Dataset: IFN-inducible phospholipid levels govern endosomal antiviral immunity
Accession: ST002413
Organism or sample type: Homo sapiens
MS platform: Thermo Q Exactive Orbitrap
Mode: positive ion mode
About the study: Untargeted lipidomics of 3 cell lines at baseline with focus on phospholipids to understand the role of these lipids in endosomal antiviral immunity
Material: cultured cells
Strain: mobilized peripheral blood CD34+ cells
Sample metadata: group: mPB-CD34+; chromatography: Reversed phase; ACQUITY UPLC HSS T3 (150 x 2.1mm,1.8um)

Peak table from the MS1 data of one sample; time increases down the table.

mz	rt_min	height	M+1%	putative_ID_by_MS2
170.1539	10.37	1.2e6	-
284.9724	10.37	2.4e5	-
268.9984	10.37	2.4e5	-
368.4250	10.37	1.8e5	-
186.9954	10.37	1.3e5	-
300.9463	10.37	1.1e5	-
764.5735	10.37	3.3e6	55
663.4533	10.37	1.7e6	45
721.5064	10.37	6.8e5	50
680.4800	10.37	4.5e5	45
685.4353	10.37	1.7e5	45
589.4461	10.40	1.3e5	38
780.5902	10.45	7.4e5	51
802.5718	10.46	1.5e5	51
600.5201	10.49	3.9e5	40	TG 32:0, C35H66O6 [M+NH4]+
730.5743	10.51	1.4e5	48
813.6835	10.55	2.4e6	51	SM 42:2;O2, C47H93N2O6P [M+H]+
835.6656	10.55	3.6e5	55
170.1539	10.57	1.2e6	-
787.6681	10.57	6.2e5	51
586.5404	10.60	1.8e5	45	DG 32:0, C35H68O5 [M+NH4]+
591.4957	10.60	1.1e5	41
551.5032	10.61	1.3e5	42
612.5560	10.63	1.4e5	38
638.5718	10.66	1.1e5	51
628.5509	10.75	5.3e5	43	TG 34:0, C37H70O6 [M+NH4]+
614.5717	10.84	1.8e5	47
579.5343	10.84	1.2e5	44
648.6287	10.87	2.7e5	51	Cer 42:2;O2, C42H81NO3 [M+H]+
837.6819	10.87	1.3e5	49
630.6181	10.87	1.1e5	50	Cer 42:2;O2, C42H81NO3 [M+H-H2O]+
815.6995	10.89	9.0e5	53	SM 42:1;O2, C47H95N2O6P [M+H]+
169.1699	10.95	3.4e6	-
656.5822	10.96	8.1e5	45	TG 36:0, C39H74O6 [M+NH4]+
772.2734	10.96	1.5e5	75
697.6087	10.96	1.1e5	47	C41H81N2O6+
170.1539	10.98	1.3e6	-
642.6031	11.04	1.8e5	47	DG 36:0, C39H76O5 [M+NH4]+
607.5656	11.07	1.2e5	46
169.1700	11.07	3.6e6	-
183.1856	11.07	2.3e6	-	C11H23N2+
170.1540	11.10	1.3e6	-
650.6444	11.10	5.5e5	47	Cer 42:1;O2, C42H83NO3 [M+H]+
632.6338	11.10	2.0e5	48	Cer 42:1;O2, C42H83NO3 [M+H-H2O]+
127.1231	11.13	3.9e6	-	C7H15N2+
169.1699	11.13	3.8e6	-
170.1539	11.13	1.4e6	-
699.5952	11.13	1.3e6	47
757.6482	11.13	4.8e5	47
800.7156	11.13	4.3e5	53
786.6999	11.13	2.3e5	58
732.6166	11.13	1.7e5	50
721.5774	11.13	1.3e5	47
684.6134	11.15	8.3e5	44	TG 38:0, C41H78O6 [M+NH4]+
778.6585	11.16	1.7e5	-
128.1265	11.30	3.4e5	-
169.1699	11.31	3.6e6	-
170.1539	11.33	1.5e6	-
842.7073	11.33	1.1e5	49
712.6445	11.34	7.1e5	45	TG 40:0, C43H82O6 [M+NH4]+
738.6601	11.34	2.0e5	43
856.7226	11.39	1.1e5	58
870.7384	11.45	1.6e5	59
142.1420	11.48	7.3e5	-
740.6756	11.48	5.7e5	50
766.6912	11.50	2.7e5	53
792.7066	11.53	2.9e5	56
754.6912	11.53	2.4e5	53
284.2219	11.53	1.6e5	-	C16H30NO3+
155.1542	11.54	1.0e7	10	C9H19N2+
141.1386	11.54	8.2e6	-	C8H17N2+
169.1699	11.54	3.8e6	11
183.1856	11.54	2.4e6	12	C11H23N2+
818.7224	11.54	1.7e5	51
780.7066	11.56	2.3e5	54
898.7686	11.56	1.5e5	57
880.7168	11.57	5.0e5	63
806.7223	11.59	2.3e5	56
768.7067	11.62	7.0e5	48
142.1227	11.62	4.0e5	-
185.1649	11.62	1.2e5	-
794.7223	11.63	5.8e5	53
700.6265	11.63	5.4e5	47
683.6000	11.63	1.1e5	54
820.7380	11.65	5.5e5	60
846.7538	11.66	2.1e5	57
872.7695	11.66	1.1e5	63
782.7224	11.68	5.1e5	54	C48H96NO6+
808.7380	11.69	3.6e5	55
128.1071	11.69	2.0e5	-
184.1696	11.69	2.0e5	13
834.7537	11.71	3.1e5	57
135.0839	11.71	2.1e5	-
796.7380	11.74	9.8e5	54	TG 46:0, C49H94O6 [M+NH4]+
822.7536	11.77	6.7e5	51
848.7693	11.77	5.5e5	56	TG 50:2, C53H98O6 [M+NH4]+
874.7848	11.77	3.0e5	53
900.8006	11.77	1.5e5	69
810.7536	11.80	5.6e5	55
836.7692	11.80	2.8e5	59
862.7847	11.83	1.5e5	63
170.1539	11.86	1.7e6	11	C10H20NO+
156.1383	11.86	8.6e5	-	C9H18NO+
824.7690	11.88	6.7e5	55
850.7847	11.88	4.3e5	57
876.8003	11.88	4.1e5	62	TG 52:2, C55H102O6 [M+NH4]+
902.8159	11.88	2.3e5	67
838.7848	11.92	2.4e5	58	TG 49:0, C52H100O6 [M+NH4]+
852.8005	12.01	2.7e5	57
878.8160	12.01	1.5e5	59
904.8316	12.01	1.2e5	60
130.1592	12.03	5.2e5	-	C8H20N+
142.1227	12.14	3.8e5	-
880.8319	12.15	1.4e5	64
142.1419	12.18	7.1e5	-
138.1278	12.21	1.3e5	-	C9H16N+
142.1421	12.66	5.8e5	-
141.1386	12.70	7.7e6	-	C8H17N2+
130.1591	12.70	8.2e5	-	C8H20N+
156.1383	12.70	7.6e5	-	C9H18NO+
153.1387	12.70	6.3e5	-	C9H17N2+
239.2247	12.70	1.4e5	8
266.2437	12.70	1.2e5	11
180.1091	13.12	2.0e5	4
153.0902	13.12	1.5e5	-
215.1755	13.38	1.4e5	-	C11H23N2O2+
167.1544	13.40	1.2e5	-	C10H19N2+
368.4250	13.41	1.1e5	31
220.0366	13.43	3.1e6	5
225.0325	13.43	1.7e6	5
170.1288	13.43	1.6e6	8
217.0621	13.43	1.1e6	7
278.0896	13.43	8.1e5	-
130.1592	13.43	8.0e5	10
229.0283	13.43	6.8e5	4
296.0677	13.43	5.9e5	9
179.0270	13.43	4.8e5	-
215.0037	13.43	3.2e5	-
249.0631	13.43	3.0e5	-
181.0238	13.43	2.8e5	-
197.0376	13.43	2.8e5	-
217.0007	13.43	2.7e5	-
295.0696	13.43	2.3e5	-
268.0608	13.43	2.2e5	-
222.0580	13.43	2.1e5	-
301.0637	13.43	2.0e5	-
332.3310	13.43	1.9e5	24
199.0345	13.43	1.7e5	-
365.1053	13.43	1.6e5	-
210.0076	13.43	1.5e5	-
176.0354	13.43	1.5e5	-
218.9991	13.43	1.4e5	-
192.0416	13.43	1.2e5	-
283.0854	13.43	1.1e5	-
263.2692	13.44	4.1e6	15
234.0523	13.44	2.4e6	5
146.1540	13.44	1.6e6	10	C8H20NO+
233.0544	13.44	1.5e6	6
140.9858	13.44	1.1e6	4
239.0480	13.44	9.5e5	7
234.0886	13.44	8.8e5	7
174.0311	13.44	7.4e5	-
131.1544	13.44	6.1e5	6
160.0168	13.44	5.0e5	-
248.0653	13.44	4.8e5	-
157.0045	13.44	4.4e5	-
134.0998	13.44	4.2e5	-
277.2850	13.44	4.0e5	16
198.0311	13.44	3.8e5	-
215.0576	13.44	3.8e5	-
219.0388	13.44	3.6e5	-
243.0439	13.44	3.4e5	-
190.0121	13.44	2.6e5	-
292.1051	13.44	2.3e5	-
173.0330	13.44	2.3e5	-
217.0257	13.44	2.3e5	-
239.0843	13.44	2.1e5	-
192.1107	13.44	2.0e5	-
175.0489	13.44	2.0e5	-
232.0843	13.44	1.9e5	-
183.0228	13.44	1.9e5	-
221.0340	13.44	1.9e5	-
304.2998	13.44	1.9e5	19
158.0120	13.44	1.8e5	-
289.1281	13.44	1.7e5	-
231.0751	13.44	1.6e5	-
179.0477	13.44	1.5e5	-
178.0503	13.44	1.5e5	-
230.2480	13.44	1.4e5	19
157.0145	13.44	1.3e5	-
200.0353	13.44	1.3e5	-
192.0074	13.44	1.2e5	-
224.0548	13.44	1.2e5	21
250.2512	13.44	1.2e5	-
241.0810	13.44	1.2e5	-
258.0886	13.44	1.2e5	-
173.0220	13.44	1.2e5	-
257.0042	13.44	1.1e5	-
232.0368	13.44	1.1e5	-
214.0485	13.44	1.1e5	-
177.0440	13.44	1.1e5	-
132.1384	13.46	1.7e7	8	C7H18NO+
249.2536	13.46	1.4e7	14
139.9879	13.46	1.0e6	5
219.0302	13.46	9.4e5	-
204.9951	13.46	5.3e5	7
159.0190	13.46	4.6e5	-
224.0259	13.46	4.3e5	-
226.0228	13.46	2.4e5	-
208.9908	13.46	2.1e5	-
231.0387	13.46	2.0e5	-
223.0055	13.46	1.9e5	-
338.1609	13.46	1.9e5	-
161.0143	13.46	1.8e5	-
250.0606	13.46	1.7e5	-
228.0217	13.46	1.5e5	-
211.0124	13.46	1.5e5	-
238.0608	13.46	1.4e5	-
163.9684	13.46	1.2e5	-
455.2762	13.46	1.1e5	-
225.0025	13.46	1.1e5	-
162.1488	13.46	1.1e5	-
352.1766	13.46	1.1e5	-
171.1856	13.46	1.1e5	-
199.9991	13.46	1.4e6	5
200.0594	13.46	7.4e5	8
219.0905	13.46	4.8e5	10
218.0323	13.46	2.9e5	-
268.9984	13.46	2.8e5	-
281.9520	13.46	2.7e5	-
262.9815	13.46	2.7e5	-
218.0100	13.46	2.6e5	-
181.0145	13.46	2.1e5	-
186.9954	13.46	2.1e5	-
280.9542	13.46	2.0e5	-
241.0359	13.46	1.9e5	-
158.9724	13.46	1.8e5	-
217.1113	13.46	1.5e5	-
286.9481	13.46	1.4e5	-
218.0701	13.46	1.4e5	-
237.0405	13.46	1.3e5	-
344.9844	13.46	1.3e5	-
219.1268	13.46	1.3e5	-
220.0279	13.46	1.3e5	-
240.9755	13.46	1.2e5	-
363.9547	13.46	1.1e5	-
235.2380	13.49	2.1e7	13
199.0013	13.49	9.5e5	5
181.0283	13.49	2.1e5	-
260.1170	13.49	1.5e5	-
236.2356	13.49	1.5e5	-
362.9570	13.49	1.3e5	-
217.0119	13.49	1.2e5	-
184.0820	13.49	1.1e5	-
221.2224	13.49	9.4e6	12
207.2068	13.49	1.9e6	11
140.1047	13.49	1.5e5	-
193.1912	13.51	2.2e5	9
164.9206	13.52	5.0e5	-
128.9537	13.52	2.5e5	-
277.1758	13.52	2.2e5	14
142.9386	13.52	1.7e5	-
179.1755	13.52	1.7e5	-	C8H23N2O2+
146.1652	13.64	7.9e5	8	C7H20N3+
164.9302	13.78	2.3e5	-
170.1541	14.39	4.1e5	-
170.1540	14.46	3.8e5	-
170.1541	14.65	3.5e5	-
170.1541	14.69	3.7e5	-
